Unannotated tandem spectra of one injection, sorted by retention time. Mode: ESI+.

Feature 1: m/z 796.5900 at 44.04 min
strong (>30%): 579.5236
medium (5-30%): 95.0853 184.0724 339.2882 340.2917 577.5164 578.5197 625.5162
weak (<5%): 97.1010 109.1009 123.1164 135.1162 239.2360 240.2394 265.2516 266.2547 313.2722 314.2758 341.2938 552.5043

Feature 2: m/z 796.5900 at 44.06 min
strong (>30%): 578.6099 579.5396
medium (5-30%): 577.5831 625.5454
weak (<5%): 552.5413 580.5275

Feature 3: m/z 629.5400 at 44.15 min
strong (>30%): 341.3074 342.3022 343.2901
medium (5-30%): 269.2332 270.2091
weak (<5%): 203.1266 204.1475 271.1801 344.2273 345.3278 396.3302 611.5895

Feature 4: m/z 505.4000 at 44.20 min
strong (>30%): 460.3316 487.4683 488.5703
medium (5-30%): 149.1444 221.1020 281.1475 283.0674 298.9620 301.2832 334.2838 341.3772 345.2740 374.4315 417.2348 424.2869 442.4601 445.4506 447.2667 459.3703 463.3777 477.5578 497.5543
weak (<5%): 282.1174 357.3589 369.2875 405.1504 413.3918 473.5105

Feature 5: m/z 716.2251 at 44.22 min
strong (>30%): 429.0432 445.0702 667.1234 681.1847
medium (5-30%): 183.9452 281.0591 297.0262 341.0392 354.9820 371.0521 519.2066 651.1752
weak (<5%): 223.0410 503.1543 665.5406 680.2045 697.5902 698.6423

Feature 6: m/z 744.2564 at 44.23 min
strong (>30%): 429.0692 445.0656 667.1771 681.1724
medium (5-30%): 280.9839 297.1191 340.9760 355.0204 371.0554 519.2151 651.0343 666.5670
weak (<5%): 183.9751 222.9610 267.0177 429.9812 445.6982 526.3623 603.6136 684.4518 688.5426 726.6450

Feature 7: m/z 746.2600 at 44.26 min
strong (>30%): 183.9966 429.0221 430.1037 431.0646 447.0995 575.5226 669.1542 683.2222
medium (5-30%): 297.1079 355.1069 356.0498 357.0288 371.1251 372.1061 373.0808 445.1656 446.1630 520.4398 653.2933 668.2924 728.2632 729.4204
weak (<5%): 194.9872 281.0587 283.1460 298.1505 576.7714 686.6459

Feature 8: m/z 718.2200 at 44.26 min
strong (>30%): 184.0723
medium (5-30%): 104.1038 110.8411 155.8038 174.8172 200.2105 214.2469 341.0164 355.0635 438.8543 521.3028 577.4920 633.7872
weak (<5%): 90.9778 96.0441 152.0733

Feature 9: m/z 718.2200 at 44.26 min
strong (>30%): 429.1443 430.0928 431.0938 447.1194 669.0540 683.1597
medium (5-30%): 183.9743 223.0236 355.0585 355.9547 357.0782 371.1448 372.1360 373.1070 445.0989 446.1342 653.1946 700.5750
weak (<5%): 281.0257 283.0587 297.1141 299.0955 343.0336 505.2762 521.2209 533.5143 620.6111 667.3820

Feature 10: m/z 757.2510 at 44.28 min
strong (>30%): 183.9716 697.5288
medium (5-30%): 185.0046 186.0366 573.5123 698.5375 738.7083 739.5778
weak (<5%): 498.4199 538.3914 574.5421 615.6868 616.5619 659.5509 694.6301 711.6534 721.6184

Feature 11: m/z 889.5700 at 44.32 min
strong (>30%): 628.6217 629.6075
medium (5-30%): 627.6021 704.6053 871.6639
weak (<5%): 269.2426 341.2807 342.3807 343.3644 344.3165 585.5202 605.3629 610.6342 802.7233 813.7078 826.6644 829.7269 831.7166

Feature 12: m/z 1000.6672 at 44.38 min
strong (>30%): 371.9603 472.4077 566.5968 585.6230 627.5108 634.1541 637.4059 653.4969 682.7297 713.9052 806.6215 828.9646 830.6046 847.8610 871.6698 890.9738 982.6166 983.5249
medium (5-30%): 283.3054 495.4163 578.4008 736.5569 739.4789 742.5597 832.7849 924.9659 955.8259 966.8401

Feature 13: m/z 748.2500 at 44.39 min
strong (>30%): 183.9943 431.0662 432.0927 433.0640 447.1560 449.1585 576.6033 671.3345 685.1707 730.6671
medium (5-30%): 356.0699 357.1228 358.1050 359.0768 364.3126 372.1364 373.1832 375.1947 429.1222 430.1294 446.2474 448.1628 496.4044 577.5880 649.4645 655.2048 670.6461 729.5199

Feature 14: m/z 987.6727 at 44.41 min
strong (>30%): 624.4293 783.5093 799.4919
medium (5-30%): 219.1470 362.1529 564.4155 579.2058 628.7253 686.4246 743.4691 767.5969 787.5437 828.6010 929.7173
weak (<5%): 346.0587 468.1931 524.3701 574.3436 581.3379 742.6394 969.8590

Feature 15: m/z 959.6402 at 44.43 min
strong (>30%): 654.7294 941.8046
medium (5-30%): 261.1667 279.1223 419.3490 445.3150 469.5075 493.4353 548.6840 563.7153 615.4080 635.6086 657.6191 699.6830 717.8011 721.6138 745.2827 771.4666 775.8848 782.8884 795.8768 797.9132 799.4691 843.5771 883.9597 896.6099 900.1329 923.7483

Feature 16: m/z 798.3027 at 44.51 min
strong (>30%): 578.7075 579.5929 580.6313
medium (5-30%): 184.0061 577.9222 581.6105 603.5684 613.5244 625.6848 626.5803 779.6941 780.7045
weak (<5%): 195.0948 219.2281 552.6207 553.6860 599.4915 604.6947 627.8039 656.5525 657.5463 716.7614 738.7103 739.5891 742.5792 752.8040 754.7559 762.7782

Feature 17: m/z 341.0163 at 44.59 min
strong (>30%): 285.2294 323.3261 324.9916
medium (5-30%): 97.1052 109.1360 111.1019 123.1013 137.0716 151.1689 249.1592 265.2805 267.3004 281.2435 295.1591 296.2038 299.2898 322.3155 325.9700
weak (<5%): 139.1375 209.2364 211.1346 215.1452 247.2924 275.2755 284.2680 298.2637 305.2271 313.3120

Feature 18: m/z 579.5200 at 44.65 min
strong (>30%): 239.2133 240.2058 265.2443 266.2539 267.2703
medium (5-30%): 123.0955 135.0186 136.1109 137.1286 151.0714 152.1409 165.1406 221.2003 241.2440 247.2140 248.2403 249.2341 321.3215 322.3349 323.2277 504.6794
weak (<5%): 121.1027 124.1648 149.1291 150.0952 166.1394 222.1855 561.4138

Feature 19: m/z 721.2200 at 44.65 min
strong (>30%): 184.0338
medium (5-30%): 185.0169 702.5939 703.6013
weak (<5%): 186.0830 672.0863 686.2966

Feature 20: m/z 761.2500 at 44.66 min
strong (>30%): 184.0444
medium (5-30%): 185.0789 576.5770 619.6057 620.6777 743.8121
weak (<5%): 282.0049 430.1743 506.1631 588.9851 701.6597 742.8660

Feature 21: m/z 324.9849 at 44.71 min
strong (>30%): 307.2150
medium (5-30%): 123.1226 191.1679 265.1505 267.2471 279.1450 280.1885 283.1989 289.2518 293.1481 306.1857 308.2607
weak (<5%): 97.0202 111.0780 115.0768 135.1561 137.1352 149.0319 181.1301 227.1576 237.1777 251.0926 261.1368 263.2401 269.2039 282.2335 288.2131 297.3566

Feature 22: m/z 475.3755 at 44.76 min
strong (>30%): 85.0933 99.0714 113.0633 141.0421 155.0760 169.0642 289.1751 303.1484 307.1666 317.2238 321.1995 335.2429
medium (5-30%): 97.0747 148.9780 167.0096 339.2953 419.3575 430.3907 439.4575 457.3578 458.3224
weak (<5%): 302.0387 363.2405 381.9492 394.3318 411.2220 412.3725 417.4569

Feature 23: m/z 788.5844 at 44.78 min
strong (>30%): 603.5515 647.5170
medium (5-30%): 183.9908 616.5968 730.5811 770.6866

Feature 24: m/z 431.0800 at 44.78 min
strong (>30%): 149.0443 343.0145 361.0248
medium (5-30%): 98.9839 150.0433 151.0410 167.0546 341.0165 342.0173 359.0275 360.0280 431.0852
weak (<5%): 169.0515 208.9520 225.0419 227.0382 326.9835 344.9952

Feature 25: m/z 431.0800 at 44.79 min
strong (>30%): 342.0326 343.0127
medium (5-30%): 341.0688
weak (<5%): 319.0069 320.8932 343.8114 361.0618

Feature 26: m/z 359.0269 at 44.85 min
strong (>30%): 313.1892 314.2176 341.2963
medium (5-30%): 131.0883 137.0955 197.1136 201.2247 213.1193 229.2114 231.1451 237.2847 239.1195 246.1826 247.1975 258.2778 260.1981 269.0462 270.1007 285.0776 295.2188 296.2737 300.2344 315.2843 317.2646 323.3720 342.2480 342.9748 349.8460

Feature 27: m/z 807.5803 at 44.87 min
strong (>30%): 183.9730 789.7002
medium (5-30%): 184.9457 231.0215 525.1854 604.7372 622.5680 652.5769 653.6471 720.4836 744.7332 747.5488 748.5265 789.0112
weak (<5%): 524.1757 547.4353 551.3273 563.6835 621.6487 635.5834 666.3966 702.5903 706.5355 726.7223 746.3141 749.6556 762.4105 790.6752

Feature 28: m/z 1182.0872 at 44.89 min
strong (>30%): 573.1735 601.0580 701.1508 1165.1562
medium (5-30%): 673.2140 1164.3065
weak (<5%): 601.9792 719.3109 789.8087 850.8101 1163.3282 1165.8254

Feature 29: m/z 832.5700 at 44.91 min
strong (>30%): 183.9958
medium (5-30%): 185.0202 186.0125 355.0613 647.5847
weak (<5%): 745.6744 814.7574

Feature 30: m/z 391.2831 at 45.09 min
strong (>30%): 113.0969 148.9922 279.1277
medium (5-30%): 166.9686 261.0434 373.3371
weak (<5%): 279.7567 328.2665

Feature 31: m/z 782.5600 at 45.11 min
strong (>30%): 183.9879
medium (5-30%): 184.9983 186.0176 565.6333 723.6136
weak (<5%): 422.3201 641.5208 764.6757

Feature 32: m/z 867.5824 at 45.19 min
strong (>30%): 604.6620 682.7209 849.6934
medium (5-30%): 467.5147 483.4450 522.6558 529.4540 540.8036 549.5147 603.7670 623.6565 628.5820 648.6701 681.8198 726.8146 727.6243 737.4570 756.5194 769.6407 781.9423 782.6791 807.5394 809.6252 810.5842 831.7533 833.7172 835.7416 850.8226

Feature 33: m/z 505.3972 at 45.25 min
strong (>30%): 460.3851 487.5055 488.4615
medium (5-30%): 174.2124 181.0966 236.2791 266.2473 268.8553 283.1060 319.3771 341.3141 364.2960 392.0574 417.2727 424.3394 429.5236 442.3614 443.5434 445.3247 447.1697 461.4790 463.5491 469.5650 470.2886 477.5562 486.7238 489.1924 497.0492

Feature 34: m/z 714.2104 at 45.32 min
strong (>30%): 355.0598 371.1141 655.5356
medium (5-30%): 531.5365 573.5988 654.6044 696.5171
weak (<5%): 184.0602 373.0377 429.2032 457.4192 529.4496 615.6556 633.3988 651.5790 653.6147 656.5929 668.6011 669.5294 670.5112 695.6755

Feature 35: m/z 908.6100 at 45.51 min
strong (>30%): 603.6050 649.6198
medium (5-30%): 257.9225 282.9948 355.1530 429.0980 431.3090 593.5659 651.5176 807.6813 848.2104 890.5641 891.8179
weak (<5%): 265.1475 287.0132 341.2507 357.1563 387.2872 520.4353 635.6942 648.5077 723.5973 752.8206 787.5446 838.5682 845.8601 850.5870 863.0906

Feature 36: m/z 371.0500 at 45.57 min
strong (>30%): 329.0094 355.1033
medium (5-30%): 128.9743 147.0289 194.9984 241.1216 259.1539 295.0574 310.9734 353.1402
weak (<5%): 203.1014 269.0424 312.9214 325.1949 326.1898 329.9360

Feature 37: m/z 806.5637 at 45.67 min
strong (>30%): 184.0223
medium (5-30%): 184.9322 389.3570 418.2699 621.6879 719.6024 788.6287
weak (<5%): 222.1802 603.6743 665.6737 701.5619 705.5424 746.6711 747.6196 787.8311

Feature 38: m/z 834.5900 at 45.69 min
strong (>30%): 649.5822 747.5483
medium (5-30%): 184.0827 207.9338 627.5919 816.6608
weak (<5%): 356.1190 357.1411 577.6083 607.6190 650.4506 736.6698 748.5753 752.5819 774.4487 775.6379 817.7742

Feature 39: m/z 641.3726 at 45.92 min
strong (>30%): 194.9457 623.5958
medium (5-30%): 283.2671 336.1849 339.2358 341.2876 345.2596 355.3811 357.2849 456.3554 535.7993 543.4836 560.5189 565.6132 578.5375 581.4200 583.5738 595.5960 596.5942 597.4437 609.5604 622.6525 624.4730 625.2623
weak (<5%): 388.3607 439.3276 469.4853 577.6211

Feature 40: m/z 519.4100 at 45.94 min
strong (>30%): 474.4323 501.4434
medium (5-30%): 195.2188 239.1650 253.1430 281.1488 321.3536 325.2820 327.2495 363.8985 401.4336 415.4223 420.3557 443.4012 455.5267 456.4582 457.8031 459.5102 461.1538 473.4017 477.5714 483.4389 500.5246 502.3189 503.3412
weak (<5%): 135.1655 221.2210 379.0013

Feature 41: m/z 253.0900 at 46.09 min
strong (>30%): 194.9889 211.1186 235.1764
medium (5-30%): 111.1475 151.1555 168.9756 179.1104 193.0866 197.1835 217.1871 225.1508
weak (<5%): 97.1176 100.1275 113.1176 134.9375 137.1345 143.1531 149.0848 155.1209 165.1362 169.9935 175.1200 189.2225 196.0861 208.2456 211.8213 236.1069

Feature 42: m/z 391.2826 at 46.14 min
strong (>30%): 113.0712 148.9695 279.1526
medium (5-30%): 166.9983 261.0791 373.3051
weak (<5%): 260.0673 374.2137

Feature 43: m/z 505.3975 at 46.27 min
strong (>30%): 447.1786 460.3574 487.4572 488.3199 496.7615
medium (5-30%): 125.1245 195.2060 202.2267 281.1605 283.0667 296.1777 339.1506 341.1886 402.3473 424.4426 442.3741 444.4709 445.3995 448.3734 459.5445 461.2368 469.4859 470.2341 475.8065 486.3302 489.2480 490.0485 497.5796

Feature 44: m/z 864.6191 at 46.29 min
strong (>30%): 184.0723
medium (5-30%): 146.9812 207.9979 596.4671 720.4567 779.5344
weak (<5%): 104.1088 136.0640 149.8387 251.7654 268.7477 307.2422 332.9462 393.4174 395.4654 446.9797 463.8124 477.2269 490.3511 537.4454 584.6659 614.2412 679.5397 737.6812

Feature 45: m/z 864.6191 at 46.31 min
strong (>30%): 679.6262 779.6143 846.6500
medium (5-30%): 184.0599 208.0412 560.3191 580.3091 623.6177 657.5720 665.5859 678.6062 680.2533 763.5562 777.4880 783.8164 801.5005 804.6942 805.5986 806.6302 819.7383 832.7401 847.6666
weak (<5%): 237.9818 522.5800 568.4547 653.6776 697.8475 821.1334

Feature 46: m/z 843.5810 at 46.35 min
strong (>30%): 184.0723 193.0365 221.0673
medium (5-30%): 104.9373 127.0673 137.1310 185.0751 186.0777 198.9731 219.1704 267.3320 283.0538 367.2305 499.5191 547.0652 778.5845
weak (<5%): 97.0292 99.9624 102.8695 125.1566 127.0746 247.2734 298.7936 365.1438 455.8012 482.5090 518.3944 523.6647

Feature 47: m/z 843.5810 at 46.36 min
strong (>30%): 583.6192 658.7581 825.5841
medium (5-30%): 184.0567 198.9952 219.1602 221.0844 483.3543 518.6252 519.3994 527.3310 557.7815 599.6455 651.5648 655.6060 656.8519 657.8915 659.5096 757.9286 758.7336 767.8818 769.7206 783.6288 784.6094 800.6064 826.5698
weak (<5%): 586.4729 780.7169

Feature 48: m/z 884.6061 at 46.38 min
strong (>30%): 884.6017
medium (5-30%): 184.0721 797.5002
weak (<5%): 98.8910 166.1543 185.0774 190.2011 256.0797 262.0489 267.1827 303.7406 357.7349 359.1170 359.1282 365.1027 369.8876 419.0346 465.2385 469.5548 480.2159 513.2341 529.8060 722.5516 753.6807 878.7509

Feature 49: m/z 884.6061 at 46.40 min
strong (>30%): 258.0313 627.6542 699.6312 797.5791 802.6758
medium (5-30%): 262.1094 579.6885 600.3384 677.6608 700.5908 783.6589 792.6000 796.8943 798.6368 825.5775 852.6832 866.6696
weak (<5%): 526.3998 585.6299 612.8984 624.4968 684.4805 750.6729 761.6113 778.6516 786.7346 828.5870 867.9490

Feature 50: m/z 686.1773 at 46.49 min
strong (>30%): 223.0624 281.0498 299.0603 355.0681
medium (5-30%): 149.0441 184.0723 221.0829 225.0419 285.0085 297.0803 341.0163 343.0147 357.0658 359.0267 360.0287 361.0249 429.0872
weak (<5%): 167.0547 239.0942 266.9975 342.0181 356.0694 371.0995 430.0860 431.0855

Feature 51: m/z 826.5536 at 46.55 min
strong (>30%): 627.5140 641.5364 808.6041
medium (5-30%): 184.0501 685.4556 725.5482 739.5651 741.7115 766.3931 767.5615 768.6567 807.7357
weak (<5%): 221.8724 341.3353 343.3088 628.2288 642.5562 643.6849 654.6838 710.5334 714.7695 727.5122 728.7074 783.5928 790.5975 791.5674 794.6075 801.6672

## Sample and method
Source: Mus musculus
Acquired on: LTQ Orbitrap Velos
Preparation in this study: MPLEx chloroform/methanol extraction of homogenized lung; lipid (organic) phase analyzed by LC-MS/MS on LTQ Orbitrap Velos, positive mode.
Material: lung
Time: 4 days
Method: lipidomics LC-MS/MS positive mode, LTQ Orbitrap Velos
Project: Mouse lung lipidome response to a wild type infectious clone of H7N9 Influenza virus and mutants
